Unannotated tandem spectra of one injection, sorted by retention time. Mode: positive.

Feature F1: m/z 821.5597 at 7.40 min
over 20%: [821.555]
up to 20%: [355.262 356.266 373.273 374.280 709.520 727.530 728.534 745.542 746.542]

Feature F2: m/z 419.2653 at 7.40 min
over 20%: [355.262 356.266]
up to 20%: [245.154 411.220 419.261]

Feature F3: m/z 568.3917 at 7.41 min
over 20%: [355.262 356.267 410.259 419.263 419.765 465.251]
up to 20%: [420.266 447.242 448.246 466.257]

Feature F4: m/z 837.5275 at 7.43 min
over 20%: [837.521]
up to 20%: [123.116 237.115 307.149 355.268 373.267 447.233 633.382 665.316 835.497]

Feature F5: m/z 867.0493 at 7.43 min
over 20%: [727.527 745.538 763.554 799.572 818.548 819.046 819.554 820.045 837.520 838.520]

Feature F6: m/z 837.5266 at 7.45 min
over 20%: [837.520]
up to 20%: [133.087 355.265 637.433 830.503 835.525]

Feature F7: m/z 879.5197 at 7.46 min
over 20%: [843.539 844.540]
up to 20%: [355.261 589.338 754.488 837.524 838.527 839.519 845.538 855.483]

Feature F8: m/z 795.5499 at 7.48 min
over 20%: [355.263 356.267]
up to 20%: [337.253 353.247 373.273 709.519 727.531 728.532 745.541 795.541]

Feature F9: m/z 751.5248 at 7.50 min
over 20%: [751.520]
up to 20%: [355.264 356.268 395.169]

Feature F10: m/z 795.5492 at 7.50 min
over 20%: [355.263 356.266 373.273]
up to 20%: [319.240 337.253 353.247 709.517 727.529 728.536 795.545]

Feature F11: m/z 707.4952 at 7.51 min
over 20%: [707.493]
up to 20%: [355.272 501.147 604.725]

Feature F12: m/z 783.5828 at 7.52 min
over 20%: [355.263 356.264]
up to 20%: [147.116 337.206 337.255 357.278 373.272 374.276 729.546]

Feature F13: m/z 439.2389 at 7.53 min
over 20%: [319.194 337.204]
up to 20%: [95.085 149.135 320.191 338.209 339.206 355.214 356.217 393.224]

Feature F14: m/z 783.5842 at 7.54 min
over 20%: [355.264 356.265]
up to 20%: [213.161 245.148 247.170 357.280 373.275 781.401]

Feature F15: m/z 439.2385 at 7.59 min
over 20%: [319.193 337.204 338.211]
up to 20%: [320.196 321.197 340.199 355.214]

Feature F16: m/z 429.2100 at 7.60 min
over 20%: [319.193 337.205 338.211]
up to 20%: [85.028 131.002 151.076 320.193 355.219 357.226]

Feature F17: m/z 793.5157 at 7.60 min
over 20%: [337.204 377.263 393.231 439.235]
up to 20%: [82.945 319.194 338.207 355.214 355.261 394.236]

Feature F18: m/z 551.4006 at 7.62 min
over 20%: [374.259 374.759]
up to 20%: [197.118 243.142 319.204 337.210 337.266 375.264 376.255 393.221]

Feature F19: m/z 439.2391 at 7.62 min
over 20%: [319.194 337.203 338.207]
up to 20%: [131.002 175.110 320.198 321.206 337.017 339.215 355.213]

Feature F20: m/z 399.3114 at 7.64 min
over 20%: [399.308]
up to 20%: [76.932 95.085 217.105 274.939 311.290]

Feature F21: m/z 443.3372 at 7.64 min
over 20%: [443.334]
up to 20%: [137.055 188.073 317.178 321.198 323.188 338.210]

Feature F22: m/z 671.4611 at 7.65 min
over 20%: [317.178 319.191 335.188 337.205 348.287 349.292]
up to 20%: [318.181 336.191 338.206 393.227]

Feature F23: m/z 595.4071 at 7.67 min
over 20%: [317.178 335.189]
up to 20%: [241.041 318.187 319.189 324.197 336.189 357.279 401.248 464.239]

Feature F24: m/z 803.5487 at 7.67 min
over 20%: [803.544]
up to 20%: [323.203 353.247 355.263 356.265 373.273 449.294 709.517 727.525 728.523]

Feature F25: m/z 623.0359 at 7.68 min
over 20%: [477.987 540.006 558.021 623.032]
up to 20%: [393.972 413.973 415.975 455.987 475.995 541.009]

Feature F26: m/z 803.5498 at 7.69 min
over 20%: [355.264 803.546]
up to 20%: [356.261 373.271 374.280 464.246 727.534 728.543 746.551]

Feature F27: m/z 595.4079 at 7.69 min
over 20%: [317.178 318.182 335.189 336.193]
up to 20%: [259.051 319.184 321.180 337.196]

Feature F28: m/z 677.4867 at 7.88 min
over 20%: [677.482]
up to 20%: [676.419]

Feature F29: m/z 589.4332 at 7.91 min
over 20%: [589.428]
up to 20%: [179.063 443.705]

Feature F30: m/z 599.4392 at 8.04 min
over 20%: [319.194 337.205 338.207]
up to 20%: [320.195 355.213]

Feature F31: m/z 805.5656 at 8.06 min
over 20%: [805.559]
up to 20%: [355.261 356.269 357.278 379.275 413.210 413.271 450.296 451.297 466.263]

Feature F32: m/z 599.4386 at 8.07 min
over 20%: [319.193 337.206]
up to 20%: [320.197 338.207 355.216 355.260 357.281]

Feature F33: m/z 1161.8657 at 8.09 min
over 20%: [805.560 806.562]
up to 20%: [807.563 808.561 823.554]

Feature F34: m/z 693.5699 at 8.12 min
over 20%: [337.270 338.275 379.283]
up to 20%: [337.206 376.318 376.771 377.154 378.300 379.237 380.284]

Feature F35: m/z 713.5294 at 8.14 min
over 20%: [399.241 400.245 417.253]
up to 20%: [80.946 82.944 337.271 381.230 396.231 397.226 418.260]

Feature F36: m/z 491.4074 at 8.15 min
over 20%: [316.252 316.753 325.256 325.757 334.263 334.764 353.236 371.248]
up to 20%: [339.222 389.258]

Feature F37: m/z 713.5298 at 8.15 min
over 20%: [399.241 400.245 417.251]
up to 20%: [80.947 82.944 337.270 381.229 395.236 397.227 418.257]

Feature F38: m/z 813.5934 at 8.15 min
over 20%: [369.279 370.281]
up to 20%: [337.264 355.263 373.274 497.278 723.536 741.546 742.540 759.551]

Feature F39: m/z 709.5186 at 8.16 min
over 20%: [80.947 337.272 395.229 399.242 417.251]
up to 20%: [82.944 325.211 338.273 381.225 400.252]

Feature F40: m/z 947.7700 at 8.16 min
over 20%: [337.202 633.478 634.482]
up to 20%: [319.192 325.212 337.267 338.203 355.224 635.489 945.473]

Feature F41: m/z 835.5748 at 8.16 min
over 20%: [337.268 519.263 835.577]
up to 20%: [202.871 206.891 208.886 338.275 519.178 520.272 524.161]

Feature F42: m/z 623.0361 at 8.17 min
over 20%: [477.989 540.006 558.014 623.031]
up to 20%: [393.969 413.978 415.975 455.984 475.993 541.008]

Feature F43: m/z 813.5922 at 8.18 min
over 20%: [337.272 355.264 369.276 370.281 497.279]
up to 20%: [367.259 373.278 498.281 723.544 741.550]

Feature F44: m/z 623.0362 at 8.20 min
over 20%: [477.990 540.007 558.018 623.033]
up to 20%: [393.968 413.980 415.970 455.986 475.994 541.008]

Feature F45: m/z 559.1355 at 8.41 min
over 20%: [559.131]
up to 20%: [223.063 225.058 227.035 301.062 301.205 357.062 358.073 369.188]

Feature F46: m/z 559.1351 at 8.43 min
over 20%: [559.133]
up to 20%: [223.062 225.043 267.997 287.004 299.067 300.064 301.058 357.070 358.066]

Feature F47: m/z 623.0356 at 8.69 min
over 20%: [477.989 540.006 558.016 623.032]
up to 20%: [393.971 413.975 415.968 455.991 475.994 541.008]

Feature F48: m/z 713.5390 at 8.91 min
over 20%: [713.533]
up to 20%: [145.104 323.253 413.266]

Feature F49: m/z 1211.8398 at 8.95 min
over 20%: [1211.836]
up to 20%: [1208.857]

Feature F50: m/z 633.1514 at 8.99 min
over 20%: [633.150]
up to 20%: [73.047 223.059 283.046 286.008 355.068 356.071 357.072 358.070 631.461]

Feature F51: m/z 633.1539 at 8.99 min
over 20%: [633.151]
up to 20%: [73.047 281.049 285.009 287.011 301.055 355.069 356.068 357.067 358.067]

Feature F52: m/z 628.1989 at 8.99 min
over 20%: [223.062 285.009 299.063 355.068 356.069]
up to 20%: [225.042 281.051 341.018 357.070 371.103]

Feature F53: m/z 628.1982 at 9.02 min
over 20%: [73.046 223.062 225.044 281.048 285.010 299.059 355.070 356.070 359.024 371.099]

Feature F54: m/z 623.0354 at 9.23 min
over 20%: [475.992 477.989 540.007 558.014 623.031]
up to 20%: [331.954 351.959 393.970 415.972 455.986]

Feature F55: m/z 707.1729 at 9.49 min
over 20%: [707.171]
up to 20%: [80.947 223.059 225.066 242.846 346.791 356.063 357.066 373.102 417.046]

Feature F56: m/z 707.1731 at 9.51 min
over 20%: [707.168]
up to 20%: [223.062 285.006 299.061 355.066 356.070 357.065 358.065 359.026 431.086]

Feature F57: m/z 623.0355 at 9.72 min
over 20%: [477.989 540.005 558.017 623.031]
up to 20%: [351.959 393.970 413.972 415.972 455.990 475.996]

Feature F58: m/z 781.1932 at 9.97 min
over 20%: [781.188]
up to 20%: [223.063 355.070 356.070 357.068 360.029 371.101 372.101 373.098 429.086]

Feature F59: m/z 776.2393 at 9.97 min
over 20%: [223.063 281.050 299.061 355.069 356.070 357.067 359.029 371.102 372.101 429.085]

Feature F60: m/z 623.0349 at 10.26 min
over 20%: [477.990 540.007 623.033]
up to 20%: [393.972 413.977 415.975 455.989 475.994 541.010 558.017]

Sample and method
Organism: Homo sapiens
Acquired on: maXis
Preparation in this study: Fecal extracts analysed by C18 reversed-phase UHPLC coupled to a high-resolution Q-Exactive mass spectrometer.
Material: feces
Clinical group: Crohn's disease
Title: IBD Severity Part 2 Human Samples
Repository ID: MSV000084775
